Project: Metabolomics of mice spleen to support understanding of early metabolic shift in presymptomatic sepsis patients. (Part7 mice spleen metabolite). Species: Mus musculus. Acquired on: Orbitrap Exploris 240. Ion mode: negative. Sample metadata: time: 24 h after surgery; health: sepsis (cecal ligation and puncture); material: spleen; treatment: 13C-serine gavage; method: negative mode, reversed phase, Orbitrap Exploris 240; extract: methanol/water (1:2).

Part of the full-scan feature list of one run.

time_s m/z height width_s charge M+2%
486 601.323 9.2e4 3 - -
486 746.115 8.2e4 3 - -
486 728.155 8.2e4 3 - -
486 828.080 6.8e4 3 - -
486 390.044 3.5e5 3 - -
486 380.015 2.7e5 3 - -
486 334.010 1.6e5 3 - -
486 299.150 1.5e5 3 - -
486 344.038 1.3e5 3 - -
486 489.955 1.0e5 3 - -
486 479.926 8.6e4 2 - -
486 404.114 7.6e4 3 - -
487 227.165 1.4e5 3 - -
487 346.054 1.2e5 4 - -
487 336.026 8.5e4 4 - -
487 394.086 7.3e4 3 - -
488 411.306 1.1e5 3 - -
490 456.861 1.5e5 63 - -
490 688.752 6.3e4 53 - -
491 378.918 1.1e5 42 - -
492 219.951 8.4e4 11 - -
493 349.836 1.5e5 67 - -
493 129.976 1.0e5 105 - -
493 328.904 8.0e4 78 - -
493 670.780 7.8e4 56 - -
493 151.884 6.5e4 43 - -
493 384.935 6.1e4 80 - -
494 194.082 3.6e5 3 - -
494 396.891 8.8e4 83 - -
494 271.929 7.2e4 70 - -
495 524.849 9.8e4 66 - -
495 229.874 9.3e4 64 - -
495 219.951 9.0e4 3 - -
496 470.979 3.2e5 3 1 -
496 456.006 2.3e5 3 1 -
496 242.944 1.9e5 66 - -
496 525.988 1.7e5 3 - -
496 451.966 9.7e4 3 - -
496 437.944 8.7e4 3 - -
496 676.797 7.4e4 73 - -
496 521.999 7.3e4 3 - -
496 429.048 7.2e4 3 - -
496 668.236 7.0e4 3 - -
496 439.940 6.3e4 3 - -
498 394.890 4.2e5 88 - -
499 226.900 7.3e4 59 - -
502 101.941 3.4e5 68 - -
502 248.904 3.0e5 57 - -
502 119.908 2.5e5 45 - -
502 226.892 1.8e5 40 - -
502 212.911 1.1e5 6 - -
502 241.914 9.2e4 5 - -
502 200.859 9.2e4 9 - -
502 122.894 8.7e4 55 - -
502 174.908 8.0e4 59 - -
502 281.903 7.1e4 40 - -
502 213.915 4.2e5 58 - -
502 243.890 1.9e5 57 - -
502 91.912 1.4e5 51 - -
502 238.937 1.2e5 58 - -
502 465.787 6.6e4 30 - -
502 310.857 6.2e4 17 - -
503 618.764 2.2e5 76 - -
503 462.878 1.1e5 41 - -
503 245.887 7.0e4 65 - -
504 289.934 2.3e5 57 - -
504 143.935 1.6e5 59 - -
504 602.793 9.1e4 61 - -
504 297.827 7.6e4 36 - -
504 592.837 7.6e4 40 - -
505 343.260 3.0e5 3 - -
505 216.883 6.4e4 40 - -
505 328.213 1.9e5 3 - -
505 253.919 1.5e5 76 - -
505 286.051 6.2e4 3 - -
506 219.863 1.6e5 57 - -
506 473.836 7.7e4 76 - -
508 247.902 8.1e4 40 - -
508 299.234 6.3e4 3 - -
509 239.067 3.9e5 4 1 -
509 443.831 1.2e5 80 - -
509 387.287 1.1e5 3 - -
509 462.805 7.6e4 100 - -
509 439.889 6.4e4 21 - -
510 252.916 1.8e5 57 - -
510 230.843 1.1e5 40 - -
510 102.934 8.4e4 14 - -
510 242.887 8.0e4 41 - -
510 209.923 7.2e4 44 - -
510 235.858 6.3e4 41 - -
511 517.968 2.6e5 3 1 -
511 228.846 1.6e5 40 - -
511 214.867 1.4e5 39 - -
511 216.864 1.1e5 38 - -
511 209.834 1.1e5 40 - -
511 507.939 1.0e5 3 - -
511 180.906 9.1e4 40 - -
511 333.135 2.0e5 3 - -
511 350.125 1.4e5 3 - -
511 233.861 9.0e4 57 - -
511 401.123 7.4e4 3 - -
511 411.078 6.2e4 3 - -
512 193.877 2.2e5 57 - -
512 223.901 1.1e5 53 - -
512 189.858 6.2e4 63 - -
513 150.877 1.4e5 40 - -
513 185.845 1.1e5 61 - -
513 238.875 3.4e5 41 - -
513 133.907 1.5e5 42 - -
513 371.901 9.2e4 79 - -
514 433.128 6.8e4 5 - -
515 365.140 1.4e5 7 1 -
515 153.900 1.1e5 58 - -
515 293.885 1.1e5 42 - -
515 792.690 9.9e4 42 1 -
515 219.951 8.5e4 26 - -
515 228.908 6.1e4 49 - -
516 183.848 1.8e5 63 - -
516 458.001 6.8e4 3 - -
517 233.155 6.3e4 3 - -
518 157.899 2.1e5 57 - -
519 162.839 1.4e5 66 - -
519 234.924 4.6e5 57 - -
520 129.867 1.4e5 57 - -
520 213.873 8.4e4 49 - -
520 656.715 7.3e4 49 - -
521 201.889 4.1e5 57 - -
521 205.840 3.1e5 41 - -
521 207.837 2.9e5 41 - -
521 142.914 2.6e5 53 - -
521 203.886 2.5e5 42 - -
521 123.902 2.2e5 63 - -
521 279.906 2.1e5 53 - -
521 186.904 1.7e5 13 - -
521 303.913 1.4e5 57 - -
521 159.897 1.4e5 50 - -
521 163.847 1.3e5 40 - -
521 163.897 1.2e5 9 - -
521 161.850 1.1e5 42 - -
521 183.856 8.9e4 3 - -
521 193.857 6.4e4 42 - -
521 224.896 4.8e5 41 - -
521 148.879 3.9e5 41 - -
521 313.239 2.3e5 3 - -
521 420.841 1.4e5 64 - -
521 458.161 9.8e4 3 - -
521 114.918 9.5e4 57 - -
522 448.133 1.0e5 3 - -
522 488.829 7.3e4 75 - -
523 192.993 4.1e5 57 - -
523 102.934 8.4e4 16 - -
523 158.908 2.0e5 57 - -
523 125.899 6.8e4 57 - -
523 471.837 6.7e4 77 - -
524 440.886 6.9e4 41 - -
525 240.872 1.3e5 40 - -
525 275.906 7.1e4 65 - -
525 169.925 2.3e5 57 - -
525 123.878 1.1e5 50 - -
525 310.931 9.5e4 71 - -
525 223.901 8.7e4 9 - -
526 219.951 7.7e4 10 - -
526 241.914 6.5e4 5 - -
527 255.929 1.3e5 8 - -
527 683.255 9.5e4 5 - -
527 573.218 6.3e4 5 - -
528 102.949 4.1e5 240 - -
528 547.204 3.4e5 5 - -
528 421.227 2.5e5 5 1 -
528 527.275 2.1e5 5 1 -
528 609.251 1.9e5 5 - -
528 265.148 1.4e5 5 - -
528 793.136 1.3e5 5 - -
528 647.206 1.2e5 5 - -
528 469.264 1.0e5 4 - -
528 300.920 8.5e4 8 - -
528 687.193 7.4e4 3 - -
528 544.204 7.3e4 5 - -
529 470.288 5.2e5 3 1 -
529 723.482 5.1e5 3 1 -
529 625.223 5.0e5 5 1 27
529 540.234 4.6e5 3 1 13
529 536.171 4.4e5 5 1 58
529 552.234 4.0e5 3 1 30
529 657.162 3.6e5 5 1 31
529 912.507 3.1e5 3 1 53
529 693.211 2.9e5 4 1 28
529 559.236 2.7e5 4 1 29
529 541.263 2.6e5 5 - -
529 501.202 2.5e5 3 - -
529 624.215 2.2e5 5 - -
529 615.268 2.2e5 5 1 -
529 923.544 2.2e5 3 1 41
529 496.284 1.9e5 3 - -
529 456.304 1.7e5 3 - -
529 565.239 1.7e5 4 1 -
529 110.976 1.6e5 4 - -
529 188.941 1.6e5 6 - -
529 203.082 1.6e5 4 - -
529 494.228 1.4e5 3 - -
529 913.588 1.4e5 3 1 -
529 703.166 1.4e5 3 1 40
529 620.223 1.3e5 5 - -
529 543.257 1.3e5 3 - -
529 560.182 1.2e5 4 - -
529 692.203 1.2e5 5 - -
529 390.907 1.1e5 10 - -
529 557.197 1.0e5 3 - -
529 203.087 9.8e4 4 - -
529 217.952 9.6e4 6 - -
529 553.211 9.3e4 3 - -
529 615.194 9.1e4 3 - -
529 598.239 8.9e4 3 - -
529 118.993 8.5e4 9 - -
529 555.196 8.2e4 3 1 -
529 935.513 8.1e4 3 - -
529 574.145 7.9e4 3 - -
529 737.497 7.9e4 3 - -
529 633.226 6.7e4 3 - -
529 572.147 6.6e4 3 - -
529 186.934 6.5e4 5 - -
529 442.166 6.1e4 3 - -
529 579.218 2.8e5 5 1 -
529 410.299 2.2e5 3 - -
529 403.953 1.8e5 6 - -
529 725.149 1.7e5 5 1 37
529 761.199 1.2e5 5 1 -
529 677.239 1.1e5 5 - -
529 715.199 9.9e4 5 1 -
529 157.931 9.3e4 9 - -
529 530.205 8.9e4 3 - -
529 611.155 7.4e4 3 - -
529 495.267 7.1e4 3 - -
529 562.180 6.3e4 3 - -
529 647.132 6.3e4 5 - -
529 569.305 6.1e4 3 - -
530 548.195 2.6e5 6 1 -
530 559.176 1.9e5 5 - -
530 376.891 1.2e5 9 - -
530 393.250 9.0e4 3 - -
530 229.937 8.7e4 5 - -
531 569.206 1.7e5 6 1 -
531 455.188 9.2e4 4 - -
531 446.161 1.6e5 3 - -
531 436.132 1.5e5 3 - -
532 394.152 1.2e5 3 - -
532 377.162 1.0e5 3 - -
532 445.149 6.6e4 4 - -
534 219.950 8.8e4 5 - -
536 511.963 7.5e4 3 - -
536 513.959 7.2e4 3 - -
536 544.997 1.5e5 3 1 30
536 530.025 1.1e5 3 1 -
536 223.901 1.0e5 10 - -
536 525.986 7.0e4 3 - -
536 600.008 6.9e4 3 - -
537 525.087 7.6e4 6 - -
538 447.144 1.2e5 6 - -
538 396.146 9.1e4 5 - -
538 593.075 7.2e4 5 - -
538 379.156 2.8e5 6 1 -
538 457.099 1.0e5 6 - -
538 219.951 7.8e4 11 - -
538 661.062 7.7e4 7 - -
543 398.072 1.1e5 3 - -
544 408.101 1.9e5 3 - -
544 418.130 1.2e5 3 - -
544 421.188 7.1e4 3 - -
544 400.069 7.0e4 3 - -
544 410.098 6.8e4 3 - -
544 421.078 6.6e4 3 - -
544 431.107 6.6e4 3 - -
545 472.109 5.2e5 4 1 55
545 393.249 4.0e5 5 1 -
545 495.115 2.5e5 4 1 36
545 459.139 2.2e5 5 1 -
545 514.149 1.4e5 4 - -
545 482.138 1.2e5 5 - -
545 550.125 6.7e4 5 - -
546 383.221 6.1e4 4 - -
546 147.947 7.0e4 3 - -
547 102.934 6.8e4 6 - -
548 443.332 1.7e5 3 - -
548 532.220 1.0e5 3 - -
548 542.249 7.4e4 3 - -
550 219.951 9.4e4 5 - -
551 489.214 1.6e5 4 - -
551 557.202 1.1e5 3 - -
551 271.228 6.3e4 5 - -
552 223.901 1.1e5 26 - -
552 506.205 9.8e4 5 - -
552 205.014 6.4e4 11 - -
552 219.951 1.1e5 13 - -
552 187.861 8.7e4 74 - -
552 102.934 8.6e4 13 - -
556 480.103 1.1e5 4 - -
556 510.133 9.3e4 5 - -
556 564.060 6.5e4 3 - -
556 408.101 4.1e5 4 1 25
556 421.078 2.0e5 4 1 36
556 709.991 1.6e5 4 1 -
556 373.204 1.1e5 4 - -
556 418.130 1.1e5 4 - -
556 520.162 9.2e4 5 - -
556 699.962 8.8e4 4 - -
556 431.107 7.5e4 3 - -
556 402.065 6.2e4 3 - -
556 490.132 6.1e4 3 - -
557 470.074 8.7e4 4 - -
558 250.145 7.7e4 4 - -
559 371.291 9.3e4 3 - -
561 485.279 4.2e5 4 1 -
564 102.933 6.5e4 7 - -
565 529.306 3.3e5 4 1 -
565 361.167 9.9e4 3 - -
565 378.157 8.5e4 3 - -
566 482.166 8.1e4 9 - -
567 133.907 1.8e5 82 - -
567 200.859 1.1e5 3 - -
567 183.856 1.0e5 3 - -
567 492.195 6.8e4 9 - -
567 529.147 6.5e4 7 - -
567 393.172 3.0e5 7 1 -
567 471.115 1.1e5 7 - -
567 461.160 1.0e5 8 - -
567 539.102 9.6e4 6 - -
567 410.162 9.3e4 8 - -
567 675.077 7.4e4 7 - -
568 223.901 1.1e5 18 - -
568 219.951 8.7e4 8 - -
569 573.332 2.3e5 3 1 -
572 219.951 1.1e5 3 - -
573 617.358 1.1e5 4 - -
575 661.384 8.0e4 4 - -
579 102.934 7.8e4 15 - -
580 219.951 1.0e5 15 - -
583 462.878 8.8e4 50 - -
590 219.951 9.9e4 9 - -
591 223.901 1.2e5 18 - -
598 219.950 1.1e5 8 - -
599 606.039 4.4e5 3 1 33
599 596.010 2.0e5 4 1 71
600 619.017 6.7e4 3 - -
601 588.332 2.3e5 5 1 -
601 223.901 9.8e4 13 - -
602 407.187 1.3e5 7 - -
602 564.331 1.0e5 4 - -
602 485.131 6.2e4 5 - -
603 328.098 2.7e5 4 1 -
603 195.874 9.0e4 99 - -
603 341.076 8.1e4 4 - -
604 318.070 6.3e4 3 - -
611 200.859 1.1e5 4 - -
611 223.901 1.1e5 7 - -
614 102.934 7.7e4 15 - -
615 381.232 4.3e5 5 1 -
617 219.951 1.2e5 40 - -
621 129.867 1.9e5 291 - -
621 223.901 1.2e5 18 - -
623 102.933 8.7e4 8 - -
627 425.258 3.1e5 5 1 -
628 102.934 7.7e4 13 - -
635 469.284 1.6e5 5 1 -
636 312.837 7.3e4 5 - -
636 171.947 6.4e4 16 - -
641 219.951 1.1e5 8 - -
643 223.901 1.3e5 26 - -
643 513.311 1.1e5 4 - -
643 102.934 8.0e4 5 - -
648 462.878 8.2e4 80 - -
649 321.211 7.3e4 7 - -
655 101.934 2.8e5 14 - -
655 200.859 1.1e5 3 - -
661 175.962 6.5e4 43 - -
667 200.859 9.8e4 3 - -
669 102.934 8.1e4 28 - -
673 102.934 1.0e5 11 - -
677 219.951 1.4e5 39 - -
678 754.740 6.1e4 127 - -
686 183.856 8.6e4 9 - -
699 102.934 9.1e4 26 - -
700 223.901 1.4e5 58 - -
700 339.233 6.7e4 4 - -
705 680.058 1.3e5 5 1 32
705 670.029 8.8e4 6 - -
706 200.859 1.3e5 3 - -
706 121.904 1.1e5 3 - -
706 312.836 6.2e4 18 - -
707 102.934 7.8e4 11 - -
708 219.951 1.1e5 37 - -
709 223.902 1.3e5 24 - -
717 241.914 9.2e4 5 - -
717 102.934 1.0e5 7 - -
722 219.951 1.1e5 9 - -
723 462.878 7.2e4 15 - -
727 200.859 1.2e5 3 - -
727 212.911 1.2e5 7 - -
727 219.951 1.2e5 16 - -
731 223.901 1.4e5 10 - -
736 102.934 7.8e4 18 - -
